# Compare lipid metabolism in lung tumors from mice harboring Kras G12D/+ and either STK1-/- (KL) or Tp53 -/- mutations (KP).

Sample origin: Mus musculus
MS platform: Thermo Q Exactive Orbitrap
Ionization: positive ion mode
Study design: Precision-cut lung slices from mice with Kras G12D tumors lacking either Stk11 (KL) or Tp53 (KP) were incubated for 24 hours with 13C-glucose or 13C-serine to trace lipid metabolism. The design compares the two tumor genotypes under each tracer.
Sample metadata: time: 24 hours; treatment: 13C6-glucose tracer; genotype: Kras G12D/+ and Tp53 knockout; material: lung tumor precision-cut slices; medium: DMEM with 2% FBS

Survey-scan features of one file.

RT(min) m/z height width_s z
11.75 1441.149 1.1e6 6 -
11.75 700.540 1.0e6 8 -
11.76 1422.053 3.0e6 6 1
11.76 698.533 9.3e5 5 -
11.76 713.618 8.5e5 5 -
11.76 747.513 8.2e5 8 -
11.76 693.516 5.1e6 7 -
11.76 702.544 1.6e6 6 -
11.76 924.801 1.5e6 5 -
11.76 701.543 1.5e6 6 -
11.76 953.828 9.1e5 4 -
11.77 994.785 2.4e6 13 1
11.77 773.579 1.7e6 8 1
11.77 869.822 8.9e5 4 -
11.77 711.611 7.0e5 3 -
11.78 741.670 1.2e6 6 -
11.78 948.783 9.5e5 5 -
11.78 894.754 9.1e5 6 -
11.78 861.596 9.1e5 5 -
11.78 862.785 7.7e5 7 -
11.78 557.533 6.9e5 4 -
11.79 766.573 4.1e6 5 1
11.79 770.570 2.8e6 8 -
11.79 822.600 2.8e6 5 1
11.79 970.785 2.4e6 9 1
11.79 549.487 1.6e6 7 -
11.79 694.520 1.5e6 7 -
11.79 897.773 1.3e6 14 -
11.79 816.574 1.0e6 6 -
11.79 950.727 9.8e5 5 -
11.79 860.599 8.4e5 10 -
11.80 920.769 6.0e6 7 1
11.80 901.804 5.0e6 6 1
11.80 904.814 3.2e6 7 1
11.80 686.555 1.6e6 4 1
11.80 1512.100 1.3e6 4 -
11.80 974.816 1.2e6 6 -
11.80 827.779 1.1e6 6 -
11.80 712.488 7.0e5 4 -
11.81 841.577 3.6e6 11 1
